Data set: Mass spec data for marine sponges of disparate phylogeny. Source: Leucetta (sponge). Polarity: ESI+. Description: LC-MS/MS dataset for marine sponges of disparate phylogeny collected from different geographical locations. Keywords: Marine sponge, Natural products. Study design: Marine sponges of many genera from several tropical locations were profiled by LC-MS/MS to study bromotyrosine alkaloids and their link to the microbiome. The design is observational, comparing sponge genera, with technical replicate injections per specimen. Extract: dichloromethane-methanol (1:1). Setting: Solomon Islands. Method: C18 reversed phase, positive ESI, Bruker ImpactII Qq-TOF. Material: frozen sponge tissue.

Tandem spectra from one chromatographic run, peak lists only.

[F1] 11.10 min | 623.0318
623.032 100
558.016 34
540.007 82
477.990 35
475.995 31
455.988 24
415.974 24
413.977 21
393.971 34
331.953 21

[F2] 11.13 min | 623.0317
623.032 100
558.018 25
540.006 73
477.990 28
475.994 26
455.987 21
415.971 13
413.976 19
393.970 29
331.953 17

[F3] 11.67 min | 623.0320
623.031 100
558.018 26
540.007 81
477.990 45
475.995 25
455.988 20
415.970 20
413.976 28
393.971 30
331.953 21

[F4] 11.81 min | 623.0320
623.032 100
558.016 33
540.007 69
477.990 28
475.994 21
455.987 17
415.973 16
413.976 16
393.971 22
184.073 21

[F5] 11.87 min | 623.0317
623.033 100
558.017 33
541.009 18
540.006 79
477.990 36
475.994 32
455.987 27
415.973 21
393.972 23
184.074 23

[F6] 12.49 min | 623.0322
623.033 100
558.015 40
540.007 87
477.990 36
475.995 27
455.989 32
393.971 26
184.072 26

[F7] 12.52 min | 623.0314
623.031 100
558.015 30
540.005 95
477.990 40
475.993 29
413.977 22
393.971 38
331.953 21
184.073 32

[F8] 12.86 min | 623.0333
623.033 100
558.015 24
540.006 79
477.990 37
475.994 28
455.985 25
393.971 33
331.953 23
184.074 38

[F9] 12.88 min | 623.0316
623.032 100
558.018 25
540.007 73
477.989 34
475.994 21
393.969 31
184.073 38

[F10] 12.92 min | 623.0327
623.033 100
558.016 26
540.006 66
477.990 43
475.993 28
455.987 24
415.971 20
393.971 23
331.956 19
184.073 46

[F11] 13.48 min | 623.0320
623.031 100
540.007 78
477.990 36
475.995 30
455.986 31
393.971 43

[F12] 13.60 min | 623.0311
623.033 100
558.018 34
540.006 81
477.993 44
475.993 37
393.970 49

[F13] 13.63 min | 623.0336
623.032 100
540.007 83
477.989 43
393.971 33

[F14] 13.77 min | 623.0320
623.033 100
540.007 78
477.991 38
393.969 35

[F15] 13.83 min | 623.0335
623.032 100
558.016 36
540.008 72
477.988 39
393.971 37

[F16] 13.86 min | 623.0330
623.032 100
540.008 91
477.990 47
393.971 34

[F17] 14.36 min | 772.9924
770.607 11
366.139 8
204.087 13
186.076 7
185.076 6
184.073 100

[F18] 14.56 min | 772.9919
770.607 12
512.199 4
366.140 8
204.087 14
186.077 5
185.077 7
184.073 100

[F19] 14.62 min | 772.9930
770.605 11
366.140 8
204.087 15
185.076 5
184.073 100

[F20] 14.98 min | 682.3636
682.363 100
638.309 7
637.305 20
582.248 7
581.243 22
526.182 3
525.181 10
393.087 11
337.025 5
239.047 2

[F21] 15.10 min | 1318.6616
1318.662 4
684.370 10
683.367 38
682.364 100
638.308 4
637.306 11

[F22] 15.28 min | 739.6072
737.655 14
383.305 4
382.301 22
381.298 100
313.274 4
185.076 3
184.073 61

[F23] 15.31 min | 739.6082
737.656 24
420.362 5
382.302 21
381.298 100
313.273 5
184.074 97

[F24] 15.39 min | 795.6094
437.301 5
382.300 15
381.298 62
185.076 5
184.073 100

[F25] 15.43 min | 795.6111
437.303 6
382.301 24
381.297 100
185.076 5
184.073 99

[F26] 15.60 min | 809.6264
451.317 4
382.301 11
381.297 43
185.076 5
184.073 100

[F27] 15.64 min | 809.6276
451.317 5
449.306 4
382.301 11
381.298 41
185.076 6
184.073 100
125.000 4

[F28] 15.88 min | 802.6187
802.617 14
800.580 6
185.076 7
184.073 100
132.102 5
104.107 14
86.097 5

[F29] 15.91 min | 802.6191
802.621 14
185.077 6
184.073 100
132.103 5
104.107 15

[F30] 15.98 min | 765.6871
765.686 44
762.635 6
747.678 5
438.374 9
437.389 6
420.362 10
185.076 7
184.073 100

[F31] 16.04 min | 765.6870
765.687 46
762.642 5
747.675 6
439.375 5
438.375 6
420.362 7
394.348 5
185.077 9
184.074 100
125.000 6

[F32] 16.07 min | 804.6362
804.636 26
802.621 5
185.077 4
184.073 100
132.101 9
104.108 27

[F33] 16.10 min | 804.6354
804.636 23
802.615 3
185.076 6
184.073 100
168.077 3
132.102 8
104.107 28
86.097 4

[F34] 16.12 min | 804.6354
804.637 26
185.076 4
184.073 100
132.102 7
104.107 24

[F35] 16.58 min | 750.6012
750.601 10
747.608 7
746.604 3
185.076 11
184.073 100
124.999 3

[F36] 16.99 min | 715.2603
715.259 19
184.073 100
132.101 3
125.000 3
104.107 12
86.097 4

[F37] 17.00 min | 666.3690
666.367 100
622.314 32
621.310 96
509.184 24
453.122 15
433.154 22
279.114 22
271.205 11
223.051 27
215.142 8

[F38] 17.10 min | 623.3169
621.310 100
565.248 35
509.185 23
453.122 18
335.177 18
279.115 45
271.205 15
241.062 15
223.052 85
215.143 13

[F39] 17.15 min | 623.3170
621.310 100
565.248 35
509.185 23
453.124 17
335.177 17
279.114 48
271.206 17
241.063 13
223.052 83
215.143 12

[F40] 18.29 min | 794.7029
794.700 7
398.386 9
397.382 29
353.268 16
335.256 11
185.075 5
184.072 100
161.132 7
147.116 6
135.116 5

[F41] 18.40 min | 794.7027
794.703 11
398.387 12
397.384 35
354.272 6
353.269 21
335.259 11
317.249 6
184.073 100
147.116 7
135.116 7

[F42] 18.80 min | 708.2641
708.264 99
670.238 15
669.234 56
668.240 41
667.238 100
653.207 14
652.209 10
651.206 33
315.056 9
299.026 9

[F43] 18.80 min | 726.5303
726.531 27
682.476 4
681.473 9
135.080 6
133.064 3
129.054 6
120.089 10
119.085 100
111.043 5
91.054 3

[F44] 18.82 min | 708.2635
708.264 85
670.236 13
669.235 48
668.241 34
667.237 100
653.205 12
652.210 10
651.206 31
315.057 9
299.025 8

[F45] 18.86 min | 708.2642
708.264 99
671.217 8
670.236 16
669.234 47
668.240 34
667.238 100
653.206 15
652.212 8
651.207 33
299.025 8

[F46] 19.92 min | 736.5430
736.543 31
184.073 10
75.100 5
74.096 100
72.081 8

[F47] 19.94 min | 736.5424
736.544 25
184.073 3
75.099 4
74.096 100
72.081 9

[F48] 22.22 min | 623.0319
623.032 100
558.017 38
540.007 86
477.989 42
475.995 30
455.988 28
415.973 17
413.978 21
393.970 33
351.959 17

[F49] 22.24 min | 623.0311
623.032 100
558.017 27
540.006 85
477.989 29
475.993 27
455.987 21
415.972 16
413.977 17
393.969 33
331.954 18

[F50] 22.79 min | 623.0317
623.032 100
558.017 28
540.006 97
477.990 41
475.993 29
455.987 21
415.973 19
413.976 20
393.970 30
331.954 19

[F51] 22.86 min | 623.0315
623.032 100
558.015 31
540.006 79
477.990 36
475.994 24
455.987 21
415.971 15
413.977 18
393.970 27
331.953 18

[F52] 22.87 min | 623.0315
623.033 100
558.017 36
540.007 86
477.989 43
475.994 31
455.988 21
415.972 16
413.976 17
393.971 34
331.954 16

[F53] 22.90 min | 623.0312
623.032 100
558.016 32
540.006 88
477.989 35
475.994 28
455.987 23
415.973 15
413.977 20
393.970 28
331.954 15

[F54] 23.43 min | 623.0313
623.032 100
558.017 29
540.006 75
477.990 40
475.994 22
455.988 21
415.972 16
413.977 17
393.970 29
331.953 16

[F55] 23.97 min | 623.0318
623.033 100
558.017 29
540.007 74
477.990 36
475.995 24
455.987 17
415.974 15
413.978 19
393.970 26
351.960 15

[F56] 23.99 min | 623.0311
623.033 100
558.016 31
540.006 81
477.989 39
475.993 30
455.988 25
415.972 18
413.978 18
393.970 28
331.954 17

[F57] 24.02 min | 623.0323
623.032 100
558.017 30
540.007 74
477.989 31
475.994 27
455.988 20
415.972 15
413.978 18
393.970 28
331.953 16

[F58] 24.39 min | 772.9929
366.140 9
204.087 17
186.076 5
184.073 100
